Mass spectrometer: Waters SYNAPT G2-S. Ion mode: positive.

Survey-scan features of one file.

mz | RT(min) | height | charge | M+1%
125.9725 | 3.61 | 3.8e2 | - | -
165.9217 | 3.61 | 2.8e2 | - | -
247.8875 | 3.61 | 2.2e2 | - | -
243.1198 | 3.69 | 9.5e2 | - | -
209.9442 | 3.69 | 5.9e2 | - | -
221.1609 | 3.69 | 5.4e2 | - | -
154.9907 | 3.69 | 3.9e2 | - | -
385.8391 | 3.69 | 3.8e2 | - | -
125.9644 | 3.69 | 3.7e2 | - | -
122.9632 | 3.69 | 2.2e2 | - | -
118.9676 | 3.69 | 2.2e2 | - | -
125.9863 | 3.74 | 1.5e3 | - | -
156.8901 | 3.74 | 1.3e3 | - | -
567.2977 | 3.74 | 1.3e3 | - | -
164.0407 | 3.74 | 1.0e3 | - | -
138.9898 | 3.74 | 9.5e2 | - | -
213.9226 | 3.74 | 9.4e2 | - | -
223.9065 | 3.74 | 9.0e2 | - | -
166.9587 | 3.74 | 7.9e2 | - | -
193.1315 | 3.74 | 6.9e2 | - | -
391.2293 | 3.74 | 6.4e2 | - | -
414.2702 | 3.74 | 6.3e2 | - | -
101.9643 | 3.74 | 5.0e2 | - | -
258.8854 | 3.74 | 3.8e2 | - | -
262.8577 | 3.74 | 2.7e2 | - | -
133.0859 | 3.82 | 1.6e3 | - | -
166.0887 | 3.82 | 1.3e3 | - | -
177.1120 | 3.82 | 1.3e3 | - | -
210.1138 | 3.82 | 8.3e2 | - | -
437.2325 | 3.82 | 7.7e2 | - | -
357.8409 | 3.82 | 5.7e2 | - | -
100.5101 | 3.82 | 5.5e2 | - | -
261.1305 | 3.82 | 5.1e2 | - | -
104.0087 | 3.82 | 4.0e2 | - | -
192.9211 | 3.82 | 3.9e2 | - | -
168.9178 | 3.82 | 3.5e2 | - | -
317.8508 | 3.82 | 2.9e2 | - | -
375.8504 | 3.82 | 2.8e2 | - | -
269.9107 | 3.88 | 1.3e3 | - | -
270.9045 | 3.88 | 6.1e2 | - | -
185.9279 | 3.88 | 4.8e2 | - | -
142.9856 | 3.88 | 4.7e2 | - | -
138.9731 | 3.88 | 4.4e2 | - | -
185.8844 | 3.88 | 3.9e2 | - | -
105.9632 | 3.88 | 3.7e2 | - | -
266.9152 | 3.94 | 6.3e2 | - | -
251.8997 | 3.94 | 4.7e2 | - | -
149.9525 | 3.94 | 2.9e2 | - | -
149.9265 | 3.94 | 2.7e2 | - | -
169.9313 | 3.94 | 2.7e2 | - | -
235.1688 | 4.02 | 3.2e2 | - | -
195.1216 | 4.02 | 3.0e2 | - | -
127.9731 | 4.02 | 2.7e2 | - | -
138.9638 | 4.08 | 8.5e2 | - | -
192.9306 | 4.08 | 7.5e2 | - | -
291.8602 | 4.08 | 5.6e2 | - | -
217.8846 | 4.08 | 3.2e2 | - | -
220.9361 | 4.08 | 3.2e2 | - | -
435.2556 | 4.08 | 2.6e2 | - | -
611.3212 | 4.16 | 1.3e3 | - | -
172.9770 | 4.16 | 1.1e3 | - | -
216.9415 | 4.16 | 4.2e2 | - | -
245.8792 | 4.16 | 3.2e2 | - | -
275.8896 | 4.16 | 3.0e2 | - | -
160.9636 | 4.16 | 2.3e2 | - | -
204.1382 | 4.16 | 2.0e2 | - | -
232.8912 | 4.16 | 2.0e2 | - | -
755.1182 | 4.21 | 1.3e3 | - | -
279.8634 | 4.21 | 6.5e2 | - | -
182.0578 | 4.21 | 4.2e2 | - | -
216.9316 | 4.21 | 3.6e2 | - | -
234.9436 | 4.21 | 3.5e2 | - | -
206.9474 | 4.21 | 2.9e2 | - | -
116.9513 | 4.21 | 2.1e2 | - | -
230.8896 | 4.29 | 5.2e2 | - | -
339.1719 | 4.29 | 4.8e2 | - | -
253.1433 | 4.29 | 3.9e2 | - | -
308.8686 | 4.29 | 3.4e2 | - | -
100.9319 | 4.29 | 3.2e2 | - | -
158.1171 | 4.29 | 2.2e2 | - | -
121.9579 | 4.29 | 1.8e2 | - | -
127.9795 | 4.35 | 3.6e2 | - | -
288.8621 | 4.35 | 2.7e2 | - | -
251.9019 | 4.41 | 6.0e2 | - | -
119.0892 | 4.41 | 4.7e2 | - | -
116.9622 | 4.41 | 4.0e2 | - | -
174.9381 | 4.41 | 3.3e2 | - | -
119.9571 | 4.41 | 3.3e2 | - | -
142.9905 | 4.41 | 3.1e2 | - | -
114.0908 | 4.41 | 2.1e2 | - | -
197.9160 | 4.49 | 9.7e2 | - | -
165.0478 | 4.49 | 7.4e2 | - | -
215.8895 | 4.49 | 6.8e2 | - | -
233.0790 | 4.49 | 6.4e2 | - | -
182.9619 | 4.49 | 6.2e2 | - | -
263.9029 | 4.49 | 4.8e2 | - | -
288.9196 | 4.49 | 4.8e2 | - | -
110.9607 | 4.49 | 3.0e2 | - | -
226.1592 | 4.49 | 2.9e2 | - | -
243.9012 | 4.49 | 2.6e2 | - | -
